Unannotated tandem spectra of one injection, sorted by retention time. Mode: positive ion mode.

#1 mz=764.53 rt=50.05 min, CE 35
m/z 585.39  100; 746.31  29; 553.08  28; 567.31  24; 691.45  21; 729.22  12; 493.40  12; 587.31  12; 677.19  9; 469.41  8; 520.23  7; 714.46  7; 408.34  7; 732.59  6; 594.73  6; 600.03  6; 515.32  6; 670.49  6; 457.42  6; 531.34  6; 617.44  6; 502.83  6; 475.75  6; 684.94  5; 473.23  5; 715.47  5; 675.07  5; 500.38  5.

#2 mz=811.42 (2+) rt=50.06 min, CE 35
m/z 736.68  100; 680.51  48; 737.44  25; 788.17  19; 679.73  17; 666.17  17; 1165.55  16; 722.76  15; 1164.45  14; 793.73  9; 1065.48  7; 1222.52  6; 1221.52  5; 1066.51  5; 1166.52  5; 727.80  5; 788.88  5; 802.01  5; 994.36  4; 723.50  4; 728.47  4; 995.46  4.

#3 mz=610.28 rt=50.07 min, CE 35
m/z 398.21  100; 449.21  90; 448.15  60; 397.14  46; 578.23  32; 195.12  12; 369.28  11; 436.19  10; 366.26  9; 365.25  9; 437.07  8; 368.15  8; 236.25  6; 577.41  6; 196.19  5; 237.24  4; 435.15  4; 592.49  3.

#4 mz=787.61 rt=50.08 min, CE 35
m/z 504.40  100; 522.32  50; 645.55  22; 505.43  21; 523.22  18; 740.54  18; 750.47  13; 741.51  12; 768.54  11; 769.64  10; 727.61  10; 509.30  10; 656.49  10; 603.83  10; 562.28  8; 506.38  8; 485.50  7; 770.49  6; 518.15  6; 467.41  6; 553.39  5; 518.90  5; 726.24  5; 492.68  5; 614.64  4; 605.73  4; 724.77  4; 771.81  4.

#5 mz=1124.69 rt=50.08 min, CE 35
m/z 1066.51  100; 1106.59  25; 995.55  6; 1038.58  4; 1096.53  3.

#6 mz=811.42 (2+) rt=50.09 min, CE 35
m/z 736.77  100; 680.37  80; 737.47  34; 788.45  24; 723.02  21; 1165.50  19; 666.21  16; 1164.50  12; 1222.49  9; 793.62  9; 1066.54  8; 1166.56  6; 727.88  5; 666.89  4; 1223.64  4; 1065.41  4; 1221.52  4; 1067.58  4; 995.47  3.

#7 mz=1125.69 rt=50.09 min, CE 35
m/z 1067.59  100; 1066.73  28; 1107.75  24; 996.61  7; 1106.85  6; 1039.58  4; 1097.75  3.

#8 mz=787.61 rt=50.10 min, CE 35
m/z 504.35  100; 522.41  52; 505.47  28; 741.06  28; 506.54  22; 768.69  18; 661.33  16; 491.50  15; 682.37  14; 523.39  13; 655.29  11; 311.68  11; 604.61  9; 674.36  8; 290.32  8; 433.10  8; 313.34  8; 714.57  7; 362.15  7; 645.25  6; 724.18  6; 445.16  6; 751.51  6; 757.36  6; 477.27  6; 763.82  6; 552.94  5; 646.10  5.

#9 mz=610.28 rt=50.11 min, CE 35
m/z 449.24  100; 398.25  89; 448.19  73; 397.22  69; 578.28  28; 195.11  20; 366.21  14; 437.20  12; 436.19  11; 369.30  10; 577.35  8; 365.13  8; 368.24  7; 236.15  6; 196.12  6; 592.15  4; 435.29  4; 237.28  4; 593.20  3; 405.24  3.

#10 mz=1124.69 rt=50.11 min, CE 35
m/z 1066.49  100; 1106.63  23; 995.69  7; 1096.67  4; 1038.52  3.

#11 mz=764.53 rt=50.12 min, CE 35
m/z 585.59  100; 553.36  75; 584.99  69; 728.32  64; 567.51  43; 746.16  40; 729.03  36; 723.31  35; 493.90  26; 578.71  24; 655.42  24; 502.30  21; 454.20  21; 261.00  19; 736.79  19; 705.33  19; 630.22  18; 744.66  17; 489.27  17; 506.33  15; 475.38  15; 764.44  13; 236.09  13; 482.37  12; 423.40  11; 602.95  11; 511.50  10; 717.66  10.

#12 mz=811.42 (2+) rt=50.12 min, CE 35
m/z 736.72  100; 680.17  47; 737.50  27; 788.41  20; 680.93  16; 1165.45  16; 666.21  14; 722.78  12; 793.57  11; 1066.49  8; 1166.59  6; 1222.58  6; 1164.48  6; 723.44  5; 1223.53  4; 727.72  4; 666.93  3.

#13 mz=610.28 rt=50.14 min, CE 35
m/z 449.17  100; 398.18  93; 448.18  75; 397.18  62; 578.18  31; 195.15  17; 366.26  16; 436.21  9; 437.25  9; 368.21  8; 365.17  8; 369.28  8; 236.16  8; 577.20  6; 196.22  5; 237.23  4; 592.31  4; 174.28  3; 224.15  3.

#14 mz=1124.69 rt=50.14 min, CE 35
m/z 1066.62  100; 1065.78  43; 1106.62  26; 1105.69  8; 995.60  7; 1038.62  5; 1096.70  4.

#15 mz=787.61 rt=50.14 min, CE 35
m/z 504.34  100; 522.16  54; 523.41  42; 505.33  32; 741.36  24; 769.41  23; 743.04  19; 645.22  15; 661.24  14; 469.74  13; 486.30  13; 768.61  12; 445.32  12; 695.41  12; 508.40  11; 673.38  11; 670.67  10; 760.60  10; 625.58  10; 522.80  9; 267.39  8; 249.30  7; 356.21  6; 499.07  5; 603.48  5; 535.36  4; 674.53  3; 471.32  3.

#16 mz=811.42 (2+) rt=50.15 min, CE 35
m/z 736.75  100; 680.59  54; 737.48  31; 788.49  23; 1165.61  23; 666.33  22; 679.98  14; 793.66  11; 722.82  11; 1164.42  11; 1222.55  9; 1066.41  7; 727.75  6; 723.47  6; 995.48  5; 1221.48  5; 1166.49  4; 728.63  4; 1065.46  4; 308.26  4; 994.66  3.

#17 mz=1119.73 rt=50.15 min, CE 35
m/z 1091.48  100; 1075.69  93; 1092.64  57; 1008.79  45; 667.58  43; 736.51  42; 948.53  42; 803.60  41; 737.65  40; 910.58  33; 877.66  31; 581.03  31; 1061.55  30; 953.76  30; 729.20  29; 380.43  28; 916.63  26; 640.98  26; 1089.46  25; 1072.83  23; 878.27  21; 897.62  21; 1034.47  21; 740.35  20; 1009.92  18; 1013.77  18; 985.96  18; 1090.43  18.

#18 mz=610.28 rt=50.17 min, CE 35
m/z 449.20  100; 398.24  97; 448.23  50; 397.24  49; 578.23  35; 437.15  15; 195.03  15; 366.28  14; 369.18  12; 236.13  6; 365.28  6; 368.17  5; 592.18  4; 196.11  4; 436.05  4; 237.29  3; 593.24  3.

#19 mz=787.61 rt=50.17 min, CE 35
m/z 504.33  100; 522.15  76; 505.37  51; 771.26  35; 769.74  33; 741.57  28; 522.97  24; 506.62  23; 768.77  23; 551.15  20; 519.67  16; 662.54  16; 614.67  16; 526.33  16; 309.10  16; 709.43  15; 484.52  15; 509.38  15; 605.03  14; 405.15  13; 740.73  10; 646.48  10; 518.27  10; 548.12  10; 337.31  9; 695.32  9; 651.29  8; 656.65  8.

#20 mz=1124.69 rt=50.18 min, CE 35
m/z 1066.50  100; 1106.58  24; 995.55  8; 1038.55  4; 1096.50  4.

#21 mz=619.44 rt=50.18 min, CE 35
m/z 601.46  100; 539.28  83; 600.81  45; 583.27  40; 407.26  40; 527.33  37; 559.32  25; 587.21  23; 352.29  20; 353.21  19; 526.37  18; 225.23  17; 221.31  16; 392.12  13; 207.30  13; 347.11  13; 393.21  12; 375.03  11; 311.35  10; 195.47  9; 408.38  9; 545.39  8; 540.56  8; 326.12  8; 286.05  8; 379.48  8; 406.62  7; 409.33  7.

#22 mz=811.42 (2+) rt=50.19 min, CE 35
m/z 736.92  100; 680.18  43; 1165.46  17; 680.92  17; 723.03  15; 788.33  14; 666.26  12; 793.61  10; 1222.53  8; 789.05  7; 1166.62  6; 1164.39  5; 1066.42  5; 728.08  5; 666.90  4; 1221.66  4; 1067.41  3; 1065.57  3.

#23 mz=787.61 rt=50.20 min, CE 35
m/z 504.33  100; 741.76  33; 740.43  32; 768.69  29; 522.28  24; 505.26  23; 523.26  20; 506.29  11; 604.75  10; 321.06  8; 654.79  8; 649.52  7; 645.46  7; 519.12  7; 520.23  7; 673.48  6; 743.85  5; 509.49  5; 667.24  5; 653.32  5; 759.76  4; 628.23  4; 648.18  4; 553.27  4; 496.45  4; 521.18  4; 618.10  4; 555.78  4.

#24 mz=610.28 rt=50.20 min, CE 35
m/z 398.21  100; 449.20  99; 448.14  93; 397.25  79; 578.27  40; 366.26  17; 195.23  16; 437.20  15; 436.15  12; 577.23  10; 368.19  9; 365.19  8; 236.19  8; 369.18  8; 196.26  7; 592.30  4; 593.25  4; 174.22  4; 237.31  4.

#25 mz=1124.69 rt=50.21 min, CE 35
m/z 1066.63  100; 1106.73  20; 1065.75  17; 1106.11  8; 995.66  7; 1096.53  4; 1038.69  4.

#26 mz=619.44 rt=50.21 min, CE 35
m/z 601.47  100; 407.17  68; 539.41  59; 527.27  53; 587.22  38; 583.30  30; 353.25  28; 600.62  26; 352.39  20; 393.34  19; 347.26  19; 526.02  17; 221.23  15; 559.34  14; 366.28  12; 301.31  12; 349.31  11; 408.10  11; 424.63  11; 588.02  10; 538.26  10; 348.12  10; 558.47  10; 473.41  9; 299.29  8; 275.49  8; 392.20  8; 287.38  8.

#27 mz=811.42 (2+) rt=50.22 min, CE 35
m/z 736.77  100; 680.18  55; 737.45  46; 788.48  27; 680.98  21; 1165.46  18; 666.19  18; 722.80  14; 793.90  11; 1066.49  10; 1164.53  9; 1222.58  9; 727.98  8; 723.66  7; 666.92  6; 793.24  6; 1166.44  6; 1221.43  4; 308.24  3; 1065.50  3; 995.49  3; 994.37  3.

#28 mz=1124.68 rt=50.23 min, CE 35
m/z 1066.58  100; 1106.62  28; 1065.91  15; 995.48  9; 1096.62  5; 1038.57  4.

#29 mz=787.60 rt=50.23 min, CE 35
m/z 504.45  100; 741.61  53; 505.30  47; 320.16  29; 522.11  28; 645.81  25; 768.67  23; 603.50  17; 655.23  17; 523.32  16; 581.64  15; 492.85  15; 760.96  13; 770.86  12; 460.70  12; 592.89  12; 769.85  12; 336.06  11; 575.09  8; 499.16  8; 567.69  7; 334.99  7; 611.36  7; 526.88  6; 759.98  6; 646.46  6; 606.28  6; 445.03  5.

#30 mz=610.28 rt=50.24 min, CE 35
m/z 449.21  100; 398.23  94; 448.22  64; 397.22  57; 578.32  31; 366.27  16; 195.09  12; 368.14  11; 437.23  10; 436.34  9; 196.14  7; 365.18  7; 236.20  7; 577.30  6; 369.20  6; 592.33  4; 593.27  4; 349.24  3; 435.30  3.

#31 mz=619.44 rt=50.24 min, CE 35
m/z 601.29  100; 407.20  72; 539.35  55; 583.31  47; 221.14  32; 352.36  29; 526.62  29; 538.39  27; 527.50  27; 353.44  22; 408.31  22; 393.22  19; 347.11  18; 559.19  17; 473.30  15; 199.39  15; 197.18  12; 309.27  12; 391.34  12; 326.27  11; 587.18  11; 573.10  11; 554.83  11; 375.12  9; 361.26  9; 366.18  9; 431.25  9; 432.20  9.

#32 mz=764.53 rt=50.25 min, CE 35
m/z 585.36  100; 553.61  33; 567.45  32; 746.18  30; 663.54  23; 537.62  22; 624.97  19; 493.06  18; 728.10  17; 688.23  17; 482.50  16; 596.45  16; 710.73  15; 522.04  15; 680.28  15; 260.93  11; 729.40  10; 501.51  10; 746.99  10; 241.32  10; 461.36  9; 307.18  9; 651.35  9; 686.58  9; 228.89  9; 375.10  8; 529.52  8; 413.44  8.

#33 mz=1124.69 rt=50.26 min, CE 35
m/z 1066.54  100; 1106.64  23; 995.56  6; 1096.64  3.

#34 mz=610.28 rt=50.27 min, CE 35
m/z 398.19  100; 449.21  97; 448.21  57; 397.20  50; 578.31  35; 195.16  20; 366.22  14; 369.23  12; 437.24  11; 236.15  10; 577.52  7; 365.26  7; 196.16  6; 368.21  6; 436.14  6; 592.11  5; 593.19  4; 435.26  4; 561.25  4; 237.15  3; 337.16  3.

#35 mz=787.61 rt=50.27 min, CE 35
m/z 504.45  100; 522.40  34; 740.68  26; 505.44  19; 741.72  18; 603.27  10; 509.00  9; 420.70  8; 604.37  8; 465.94  7; 552.99  7; 768.84  6; 506.37  5; 743.34  5; 287.33  5; 275.31  4; 514.37  4; 599.33  4; 718.51  4; 769.93  4; 523.44  3; 569.38  3.

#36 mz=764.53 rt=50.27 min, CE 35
m/z 585.40  100; 746.26  19; 567.26  10; 705.38  10; 396.92  10; 307.19  8; 570.98  8; 680.33  8; 281.21  7; 729.06  7; 360.98  6; 630.23  6; 670.69  6; 553.06  6; 587.34  5; 503.22  5; 549.22  5; 734.87  5; 487.24  5; 449.29  5; 736.72  5; 291.54  5; 605.53  4; 305.23  4; 749.71  4; 409.38  4; 215.45  4; 324.13  4.

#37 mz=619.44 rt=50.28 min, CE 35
m/z 601.43  100; 539.37  48; 407.26  40; 587.22  34; 352.06  32; 527.45  28; 554.71  25; 353.02  21; 583.44  19; 559.30  15; 326.30  14; 538.40  13; 237.40  12; 415.29  11; 600.51  11; 346.77  11; 573.38  10; 235.31  9; 565.41  9; 221.23  8; 526.49  8; 590.54  8; 222.31  8; 505.60  8; 195.39  7; 348.41  6; 293.33  6; 209.00  6.

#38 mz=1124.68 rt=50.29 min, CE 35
m/z 1066.54  100; 1106.64  23; 995.57  6; 1038.62  4; 1096.57  3.

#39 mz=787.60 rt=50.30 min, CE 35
m/z 504.43  100; 505.53  44; 522.31  31; 740.76  28; 523.38  21; 506.58  18; 661.28  13; 289.07  13; 741.56  10; 705.64  9; 769.22  8; 485.25  8; 474.86  8; 509.23  8; 768.37  8; 303.19  8; 507.35  7; 586.72  7; 708.45  6; 751.28  5; 553.11  5; 673.71  5; 739.38  4; 446.09  4; 645.05  4; 679.48  4; 711.63  4; 599.59  4.

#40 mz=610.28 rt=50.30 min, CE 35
m/z 449.27  100; 398.22  87; 448.21  65; 397.21  59; 578.39  34; 195.15  18; 436.14  11; 366.29  11; 437.24  10; 369.24  9; 236.23  9; 365.19  8; 577.48  7; 368.19  7; 224.23  5; 196.26  4; 592.21  4; 435.24  3; 337.24  3; 593.16  3; 237.31  3.

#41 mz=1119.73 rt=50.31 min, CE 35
m/z 1091.72  100; 1096.19  36; 1089.60  23; 1008.56  22; 983.47  17; 877.03  14; 920.74  14; 1023.99  14; 860.28  13; 1061.63  13; 833.84  13; 1075.70  12; 1010.07  11; 723.40  10; 957.80  10; 722.28  10; 328.10  10; 740.37  10; 716.48  10; 948.56  9; 1092.68  9; 775.52  8; 639.47  8; 763.63  8; 668.46  8; 422.98  7; 1049.96  7; 657.35  7.

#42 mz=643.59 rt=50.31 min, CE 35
m/z 625.23  100; 431.19  37; 626.32  18; 478.14  17; 450.01  15; 429.35  9; 611.17  8; 591.75  7; 607.52  7; 583.29  6; 505.15  6; 380.37  4; 451.06  4; 466.12  4; 520.17  4; 479.51  4; 469.15  4; 373.41  3; 399.36  3; 517.48  3; 432.29  3; 321.44  3; 341.32  3.

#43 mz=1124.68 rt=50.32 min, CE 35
m/z 1066.57  100; 1106.65  27; 995.58  6; 1065.58  6; 1096.63  4; 1038.69  3.

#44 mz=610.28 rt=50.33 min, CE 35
m/z 398.22  100; 449.20  93; 448.20  62; 397.21  49; 578.32  31; 437.22  16; 366.21  14; 195.07  13; 436.24  11; 368.20  8; 365.20  8; 236.15  6; 369.27  6; 577.40  6; 196.10  6; 592.16  5; 593.26  4; 237.14  3.

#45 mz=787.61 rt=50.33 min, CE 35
m/z 522.08  100; 504.26  93; 505.44  56; 741.72  28; 506.66  22; 523.06  21; 553.42  20; 520.34  16; 509.42  16; 646.57  14; 330.22  14; 499.51  13; 740.27  12; 469.31  11; 624.62  10; 447.88  10; 628.56  9; 755.23  9; 268.19  9; 501.68  9; 780.96  8; 644.44  7; 659.25  7; 648.03  6; 603.63  6; 769.30  6; 525.03  6; 524.31  6.

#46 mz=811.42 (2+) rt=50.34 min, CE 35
m/z 736.75  100; 680.25  54; 737.43  30; 1165.49  17; 680.97  16; 788.34  15; 722.73  15; 793.68  12; 666.27  11; 1222.53  10; 728.20  8; 1164.49  8; 1066.51  7; 1166.56  7; 788.99  6; 1065.42  5; 666.96  5; 723.42  5; 802.06  4; 995.47  4.

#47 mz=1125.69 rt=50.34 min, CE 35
m/z 1067.63  100; 1107.60  28; 1066.71  18; 996.66  7; 1097.75  4; 1039.64  4.

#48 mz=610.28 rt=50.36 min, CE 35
m/z 449.19  100; 398.22  96; 448.18  50; 397.20  48; 578.35  34; 366.28  13; 195.20  13; 437.17  11; 369.26  11; 436.14  9; 196.17  8; 236.25  8; 365.27  7; 368.19  5; 577.27  5; 237.23  3.

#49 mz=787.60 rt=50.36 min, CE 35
m/z 504.32  100; 522.33  70; 645.50  58; 505.35  58; 554.29  50; 520.47  39; 740.80  35; 769.06  28; 519.32  23; 741.63  20; 603.64  20; 466.00  20; 523.08  19; 506.52  13; 509.23  12; 670.31  11; 768.44  11; 371.13  9; 604.54  9; 677.16  9; 478.24  8; 469.15  8; 575.22  8; 686.32  7; 524.09  6; 289.31  6; 636.29  6; 455.35  6.

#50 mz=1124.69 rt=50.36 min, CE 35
m/z 1066.60  100; 1106.60  28; 1065.85  14; 995.60  7; 1096.65  4; 1038.54  4.

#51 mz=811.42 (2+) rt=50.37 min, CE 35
m/z 737.03  100; 680.18  54; 736.38  37; 788.28  18; 1165.53  17; 722.74  17; 666.21  16; 680.94  14; 1164.53  9; 1222.54  8; 794.02  8; 1066.52  8; 727.85  8; 1166.56  6; 788.98  6; 793.26  6; 1065.50  6; 1221.57  5; 723.43  5; 667.00  5; 1223.50  4; 994.38  3.

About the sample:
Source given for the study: Spinacia oleracea
Instrument: LTQ-FT (Thermo Fisher Scientific)
Sample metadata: organism: Spinacia oleracea; cultivar: Nihon; tissue: leaf
Data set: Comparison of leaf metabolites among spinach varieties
